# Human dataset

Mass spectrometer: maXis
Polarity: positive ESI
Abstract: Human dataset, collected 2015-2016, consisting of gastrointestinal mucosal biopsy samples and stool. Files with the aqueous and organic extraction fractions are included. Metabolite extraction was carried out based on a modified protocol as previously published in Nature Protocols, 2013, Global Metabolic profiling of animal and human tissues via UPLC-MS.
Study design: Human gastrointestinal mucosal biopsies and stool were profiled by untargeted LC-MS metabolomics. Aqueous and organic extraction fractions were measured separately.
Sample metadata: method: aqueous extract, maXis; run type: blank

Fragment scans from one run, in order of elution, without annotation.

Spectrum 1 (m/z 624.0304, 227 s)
# ++++ [>50%]
622.029
# ++ [4-15%]
393.973 477.989 540.005 558.017
# + [<4%]
331.952 415.971 455.990 475.993

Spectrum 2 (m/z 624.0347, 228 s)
# ++++ [>50%]
622.029
# +++ [15-50%]
540.005
# ++ [4-15%]
477.989 558.017
# + [<4%]
413.977 415.974 455.988 475.988 624.030

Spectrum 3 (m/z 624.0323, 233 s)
# ++++ [>50%]
622.029
# +++ [15-50%]
540.003
# ++ [4-15%]
475.990 477.991 558.016
# + [<4%]
393.969 413.974 455.985

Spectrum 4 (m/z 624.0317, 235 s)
# ++++ [>50%]
622.028
# ++ [4-15%]
393.970 455.986 477.989 540.006 558.014
# + [<4%]
331.953 413.974 475.990 624.032

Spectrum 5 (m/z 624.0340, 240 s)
# ++++ [>50%]
622.030
# ++ [4-15%]
475.993 477.990 540.005 558.018
# + [<4%]
393.968 624.028

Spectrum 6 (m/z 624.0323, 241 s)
# ++++ [>50%]
622.030
# ++ [4-15%]
477.988 540.006 558.015
# + [<4%]
331.952 393.968 455.986 475.995 624.034

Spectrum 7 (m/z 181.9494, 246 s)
# ++++ [>50%]
97.970
# +++ [15-50%]
95.974 113.965 116.974 118.943 141.958
# ++ [4-15%]
96.966 98.965 98.970 99.936 100.932 101.867 115.975 116.946 123.898 136.949 137.960 156.978

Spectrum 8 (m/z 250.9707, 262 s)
# ++++ [>50%]
115.959
# +++ [15-50%]
99.984 133.969
# ++ [4-15%]
113.964 114.964 116.961 117.993 118.058 167.911 168.922 170.868 177.913 180.882 190.875 198.928 203.929 223.832 237.142

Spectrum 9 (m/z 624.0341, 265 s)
# ++++ [>50%]
622.028
# +++ [15-50%]
540.006
# ++ [4-15%]
393.971 475.992 477.988 558.016
# + [<4%]
331.952 415.973 455.986

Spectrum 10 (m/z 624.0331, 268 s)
# ++++ [>50%]
622.028
# ++ [4-15%]
393.969 475.994 477.989 540.005 558.016
# + [<4%]
413.971 415.971 455.987

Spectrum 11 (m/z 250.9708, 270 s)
# ++++ [>50%]
115.958
# +++ [15-50%]
133.969
# ++ [4-15%]
50.959 97.994 102.945 103.052 113.963 114.960 117.957 132.935 134.969 137.967 151.986 152.940 168.919 198.925 203.937 206.844

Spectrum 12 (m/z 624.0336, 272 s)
# ++++ [>50%]
622.029
# +++ [15-50%]
540.006
# ++ [4-15%]
393.967 475.991 477.988 558.014
# + [<4%]
413.977 455.986 541.004 624.034

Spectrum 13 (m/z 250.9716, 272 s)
# ++++ [>50%]
115.960
# +++ [15-50%]
133.968
# ++ [4-15%]
97.992 113.964 114.964 134.971 158.949 168.926 186.925 190.939 192.953 197.104 203.139 203.938 204.839 204.939 217.102 225.878

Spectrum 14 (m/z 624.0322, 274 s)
# ++++ [>50%]
622.029
# +++ [15-50%]
540.005
# ++ [4-15%]
477.989 558.014 624.032
# + [<4%]
393.968 455.987 475.993

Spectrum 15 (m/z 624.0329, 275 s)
# ++++ [>50%]
622.029
# ++ [4-15%]
477.986 540.006 558.013
# + [<4%]
393.971

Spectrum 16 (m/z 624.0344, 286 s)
# ++++ [>50%]
622.028
# +++ [15-50%]
540.007
# ++ [4-15%]
393.972 477.988 558.015
# + [<4%]
413.978 475.993 624.032

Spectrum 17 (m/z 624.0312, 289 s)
# ++++ [>50%]
622.030
# +++ [15-50%]
540.005
# ++ [4-15%]
393.970 477.989 558.017
# + [<4%]
331.950 415.970 455.987 475.993 624.033

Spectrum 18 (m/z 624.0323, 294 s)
# ++++ [>50%]
622.030
# +++ [15-50%]
540.005
# ++ [4-15%]
475.994 477.987 558.019
# + [<4%]
393.970 455.989 624.034

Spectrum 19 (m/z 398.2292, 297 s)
# ++++ [>50%]
115.959
# +++ [15-50%]
125.989 133.972 220.864 256.880 373.964
# ++ [4-15%]
113.961 141.960 154.965 176.871 238.874 247.930 250.905 289.945 290.929 314.852 331.951 353.952

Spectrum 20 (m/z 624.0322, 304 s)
# ++++ [>50%]
622.029
# ++ [4-15%]
413.976 475.990 477.988 540.005 558.016
# + [<4%]
331.951 393.971 455.985 624.034

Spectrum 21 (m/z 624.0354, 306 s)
# ++++ [>50%]
622.029
# +++ [15-50%]
540.004
# ++ [4-15%]
475.993 477.989 558.015 624.033
# + [<4%]
393.971 455.988

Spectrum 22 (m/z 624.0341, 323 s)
# ++++ [>50%]
622.029
# +++ [15-50%]
540.005
# ++ [4-15%]
393.969 477.987 558.016
# + [<4%]
413.976 415.974 455.987 475.990 624.030

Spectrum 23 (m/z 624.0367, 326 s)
# ++++ [>50%]
622.029
# +++ [15-50%]
540.006
# ++ [4-15%]
393.971 455.985 475.994 477.990 558.017
# + [<4%]
331.953 624.032

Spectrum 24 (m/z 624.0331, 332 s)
# ++++ [>50%]
622.030
# +++ [15-50%]
540.005
# ++ [4-15%]
477.988 558.016
# + [<4%]
393.970 455.983 475.993 624.028

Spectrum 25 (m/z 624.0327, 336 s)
# ++++ [>50%]
622.028
# ++ [4-15%]
331.953 477.990 540.005 558.018
# + [<4%]
393.972 413.978 455.985 475.994 624.038

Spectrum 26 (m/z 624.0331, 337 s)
# ++++ [>50%]
622.029
# +++ [15-50%]
540.004
# ++ [4-15%]
393.970 413.977 475.993 477.989 558.012
# + [<4%]
455.986 541.013 624.033

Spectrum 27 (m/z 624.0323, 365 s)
# ++++ [>50%]
622.030
# +++ [15-50%]
540.005
# ++ [4-15%]
393.970 475.991 477.989 558.017
# + [<4%]
455.987

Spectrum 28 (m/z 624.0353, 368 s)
# ++++ [>50%]
622.028
# +++ [15-50%]
540.005
# ++ [4-15%]
393.968 455.987 477.988 558.015
# + [<4%]
413.976 415.973 475.995

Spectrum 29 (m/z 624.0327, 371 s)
# ++++ [>50%]
622.029
# ++ [4-15%]
477.987 540.006 558.013
# + [<4%]
393.972 475.993

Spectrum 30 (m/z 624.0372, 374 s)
# ++++ [>50%]
622.030
# +++ [15-50%]
540.008
# ++ [4-15%]
393.972 475.998 477.988 558.014
# + [<4%]
455.990

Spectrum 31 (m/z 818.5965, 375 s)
# ++++ [>50%]
184.072 633.577
# +++ [15-50%]
352.288 605.540 618.193 630.560 631.557 634.590
# ++ [4-15%]
111.114 125.002 139.146 150.056 159.120 163.094 367.327 463.966 629.539 635.587

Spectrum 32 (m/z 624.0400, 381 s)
# ++++ [>50%]
622.036
# ++ [4-15%]
393.973 477.994 540.012 558.022 624.033
# + [<4%]
413.980 415.975 455.994 475.997

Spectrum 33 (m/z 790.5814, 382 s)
# ++++ [>50%]
605.568
# +++ [15-50%]
184.079 606.570
# ++ [4-15%]
109.105 121.102 265.259 267.274 339.300 341.314 352.295 603.558 607.575
# + [<4%]
111.123 135.120 149.133 353.302 354.310 421.276

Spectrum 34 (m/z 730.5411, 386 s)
# ++++ [>50%]
339.275
# +++ [15-50%]
149.127 184.065 294.301 307.279 308.284 340.276 392.273 589.536 591.561 592.552 727.422
# ++ [4-15%]
247.237 376.169 393.138 448.308 466.319 728.438

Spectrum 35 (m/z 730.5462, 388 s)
# ++++ [>50%]
339.275
# +++ [15-50%]
294.302 307.285 337.261 340.277
# ++ [4-15%]
109.098 163.145 177.130 184.066 261.197 298.989 308.281 339.330 341.280 343.211 392.275 589.547 727.440

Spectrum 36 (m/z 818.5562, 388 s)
# ++++ [>50%]
184.065 633.556
# +++ [15-50%]
185.069 630.526 631.539 634.561
# ++ [4-15%]
109.097 151.140 204.076 265.238 267.253 339.271 341.285 352.268 369.330 629.519 632.538 633.690

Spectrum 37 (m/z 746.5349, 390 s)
# ++++ [>50%]
184.066 605.522
# +++ [15-50%]
339.273 603.505 604.495 606.534 607.536
# ++ [4-15%]
95.078 111.109 123.111 185.060 265.248 310.300 323.976 460.234 577.501 608.551 632.933

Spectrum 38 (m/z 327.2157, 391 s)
# ++++ [>50%]
327.215
# +++ [15-50%]
115.962
# ++ [4-15%]
105.033 149.093 150.016 153.119 175.955 192.029 204.160 206.969 212.873 215.876 237.877 266.090 268.094 269.173 272.050 282.181

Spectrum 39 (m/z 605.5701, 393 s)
# ++++ [>50%]
327.242
# +++ [15-50%]
328.246
# ++ [4-15%]
111.082 111.124 117.060 123.117 135.124 177.136 184.077 195.944 214.043 231.227 301.151 321.253 325.221 385.301 603.552 605.567

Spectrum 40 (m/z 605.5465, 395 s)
# ++++ [>50%]
327.227
# +++ [15-50%]
301.137 328.230
# ++ [4-15%]
109.099 148.027 159.888 267.266 302.135 321.239 325.210 327.727 329.236 355.200 368.249 383.206 429.092 518.159 603.539

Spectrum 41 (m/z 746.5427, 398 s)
# ++++ [>50%]
605.529
# +++ [15-50%]
184.068 265.244 603.510 604.516 606.534 607.536
# ++ [4-15%]
95.085 109.097 137.121 185.069 249.247 337.264 339.278 341.286 367.302 577.485 603.592

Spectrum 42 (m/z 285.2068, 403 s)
# ++++ [>50%]
285.208
# ++ [4-15%]
95.080 105.064 107.079 119.080 121.094 131.079 133.094 135.109 145.094 157.092 173.125 185.123 187.103 201.117 202.849 242.156 257.180

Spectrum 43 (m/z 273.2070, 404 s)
# ++++ [>50%]
273.208
# +++ [15-50%]
107.075 109.097 111.077 135.077 143.079 147.075 155.077 156.083 163.107 171.116 177.155 185.122 201.153 203.130 215.162 258.186 271.185

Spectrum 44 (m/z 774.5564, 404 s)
# ++++ [>50%]
184.064 633.554
# +++ [15-50%]
339.274 340.272 591.509 634.553
# ++ [4-15%]
107.082 109.093 149.122 185.066 274.086 282.254 341.293 592.506 604.517 631.535 632.528 635.564

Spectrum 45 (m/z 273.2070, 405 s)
# ++++ [>50%]
273.205
# +++ [15-50%]
105.065 112.074 121.095 133.095 145.094 149.087 189.114 201.150 258.188
# ++ [4-15%]
119.077 135.106 147.081 163.105 203.130 213.110 215.132 271.181

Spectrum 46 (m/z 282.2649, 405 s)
# ++++ [>50%]
95.080 133.099 149.016 149.122 150.019 155.075 159.109 173.086 181.094 182.102 183.107 186.094 190.861 210.872 215.169 224.127 225.104 240.142

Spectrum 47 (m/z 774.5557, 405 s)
# ++++ [>50%]
184.065 633.551
# +++ [15-50%]
339.274 634.548 635.535
# ++ [4-15%]
121.095 124.992 185.071 247.229 265.239 274.083 308.277 338.287 340.271 591.504 592.508 631.535 632.533

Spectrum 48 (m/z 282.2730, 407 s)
# ++++ [>50%]
95.083 119.082 121.099 123.078 150.022 197.134 199.139 214.123 215.140 241.148
# +++ [15-50%]
91.054 161.133 171.107 172.083 177.120 185.130 213.124 225.122

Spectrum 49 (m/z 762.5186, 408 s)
# ++++ [>50%]
184.071
# +++ [15-50%]
577.512
# ++ [4-15%]
185.079 186.074 264.270 265.251 313.275 326.263 339.283 367.327 393.225 578.510 579.534 618.599 619.605 620.580 620.613 760.574

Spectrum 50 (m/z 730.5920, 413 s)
# ++++ [>50%]
339.298
# +++ [15-50%]
184.078 340.299 392.302
# ++ [4-15%]
123.119 139.115 149.143 151.158 266.266 294.320 295.327 307.307 338.277 341.315 393.302 589.571 590.575 591.581

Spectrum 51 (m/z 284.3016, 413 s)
# ++++ [>50%]
284.303
# +++ [15-50%]
119.086 123.085 123.119 134.100 135.082 137.138 143.092 147.124 159.118 161.105 173.137 177.133 189.126 202.868 230.877 269.230 282.234

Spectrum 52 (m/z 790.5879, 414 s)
# ++++ [>50%]
605.571
# +++ [15-50%]
184.080 606.574
# ++ [4-15%]
265.262 267.277 339.303 341.315 352.296 603.555 607.580
# + [<4%]
95.089 109.106 123.121 135.120 353.304 354.315 604.557

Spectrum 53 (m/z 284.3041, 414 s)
# ++++ [>50%]
284.305
# +++ [15-50%]
109.104 117.965 121.108 123.126 129.076 133.107 134.100 135.085 135.122 145.105 149.138 159.122 175.114 185.135 189.168 203.138 269.236

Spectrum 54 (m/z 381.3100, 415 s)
# ++++ [>50%]
121.104 125.071 125.106 125.138 149.026 212.128 243.244
# +++ [15-50%]
113.103 146.063 156.143 161.072 163.154 199.123 215.258 237.225 268.140 291.189 304.242

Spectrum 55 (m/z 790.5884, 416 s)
# ++++ [>50%]
605.573
# +++ [15-50%]
184.080 606.576
# ++ [4-15%]
95.090 109.106 123.123 265.262 267.278 339.300 341.317 352.296 603.554 607.578
# + [<4%]
111.122 121.104 135.121 354.311 604.562

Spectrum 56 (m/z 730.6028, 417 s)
# ++++ [>50%]
339.302
# +++ [15-50%]
340.305 591.596
# ++ [4-15%]
107.089 125.136 135.126 139.113 163.155 247.252 265.257 294.328 308.312 337.288 341.310 392.306 393.314 589.578 590.568

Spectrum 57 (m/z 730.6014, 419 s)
# ++++ [>50%]
339.302
# +++ [15-50%]
184.080 340.308 392.306
# ++ [4-15%]
109.107 135.120 155.014 163.151 265.264 294.325 295.332 307.311 308.306 313.292 393.314 590.588 591.595 592.601

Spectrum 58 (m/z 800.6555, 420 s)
# ++++ [>50%]
184.080
# +++ [15-50%]
659.621 660.623
# ++ [4-15%]
172.997 185.082 247.249 253.264 308.296 339.303 364.263 395.365 561.367 577.532 605.565 619.581 658.608 661.633 662.635

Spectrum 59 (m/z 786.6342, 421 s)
# ++++ [>50%]
184.079 605.571
# +++ [15-50%]
603.557
# ++ [4-15%]
109.105 125.003 185.079 265.261 267.278 339.299 341.319 352.297 604.564 606.568
# + [<4%]
337.285

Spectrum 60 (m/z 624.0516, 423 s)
# ++++ [>50%]
622.049
# +++ [15-50%]
540.025
# ++ [4-15%]
415.984 476.010 478.003 558.033
# + [<4%]
393.985 413.989 456.002 624.053

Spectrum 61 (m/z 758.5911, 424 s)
# ++++ [>50%]
184.075
# +++ [15-50%]
577.530
# ++ [4-15%]
104.114 125.001 162.984 163.152 185.078 199.127 279.193 294.313 308.313 337.271 339.293 367.326 420.331 575.511 618.622 755.461

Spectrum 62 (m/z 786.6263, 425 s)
# ++++ [>50%]
184.075 605.559
# +++ [15-50%]
339.295 603.542
# ++ [4-15%]
95.087 121.104 185.077 247.244 265.255 267.272 341.307 352.284 604.542 606.568
# + [<4%]
111.120

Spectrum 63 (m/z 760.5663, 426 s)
# ++++ [>50%]
184.069
# ++ [4-15%]
98.980 185.071 186.072 577.507 758.538 760.555
# + [<4%]
121.101 124.999 135.114 167.140 208.062 247.233 339.273 341.312 367.308 395.349 578.504

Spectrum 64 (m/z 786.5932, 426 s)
# ++++ [>50%]
184.068 605.533
# +++ [15-50%]
603.513
# ++ [4-15%]
95.083 109.098 123.114 135.112 149.130 185.073 265.245 267.259 339.280 340.278 352.278 604.521 606.539
# + [<4%]
341.293 647.619

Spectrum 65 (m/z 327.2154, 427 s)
# ++++ [>50%]
327.213
# +++ [15-50%]
163.082 256.259 284.278 325.193
# ++ [4-15%]
115.086 117.084 119.080 126.969 128.141 137.122 149.019 191.177 192.867 194.884 225.124 228.123 233.884

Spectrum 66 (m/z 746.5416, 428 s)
# ++++ [>50%]
184.065 605.520
# +++ [15-50%]
339.276 603.507 606.522
# ++ [4-15%]
95.081 109.097 124.993 135.114 155.006 176.990 299.243 308.283 341.283 448.401 467.357 604.510 607.528

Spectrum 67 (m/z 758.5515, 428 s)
# ++++ [>50%]
184.065
# ++ [4-15%]
113.903 123.113 313.279 335.309 337.319 339.271 365.285 367.301 390.272 393.321 420.310 447.972 455.292 495.359 575.476 577.497 617.557

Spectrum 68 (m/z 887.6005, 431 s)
# ++++ [>50%]
283.029 341.317 627.563 629.565
# +++ [15-50%]
95.089 111.123 135.119 163.156 165.173 184.079 284.033 339.308 342.319 605.573 628.567 630.562 885.574 887.612

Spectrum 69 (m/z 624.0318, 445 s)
# ++++ [>50%]
622.025
# +++ [15-50%]
540.002
# ++ [4-15%]
475.990 477.984 541.008 558.009
# + [<4%]
413.970

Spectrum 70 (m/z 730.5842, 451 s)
# ++++ [>50%]
339.293
# +++ [15-50%]
307.308 308.305 340.295 392.298
# ++ [4-15%]
99.082 125.100 136.122 149.135 163.151 184.072 257.259 265.253 293.216 313.328 435.950 488.029 492.421

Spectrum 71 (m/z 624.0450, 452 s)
# ++++ [>50%]
622.040
# +++ [15-50%]
540.015
# ++ [4-15%]
393.978 413.986 477.997 558.025
# + [<4%]
455.995 624.038

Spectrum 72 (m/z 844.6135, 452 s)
# ++++ [>50%]
184.076 659.606 661.627
# +++ [15-50%]
121.106 265.258 352.291 605.567 606.563 655.590 660.607 662.629
# ++ [4-15%]
138.064 173.037 186.080 247.239 321.325 339.294 657.587

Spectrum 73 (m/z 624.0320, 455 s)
# ++++ [>50%]
622.029
# +++ [15-50%]
540.004
# ++ [4-15%]
393.971 455.985 475.993 477.989 558.015 624.032
# + [<4%]
331.953 413.975

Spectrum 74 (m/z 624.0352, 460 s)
# ++++ [>50%]
622.029
# ++ [4-15%]
393.966 475.992 477.987 540.004 624.036
# + [<4%]
455.986 558.018
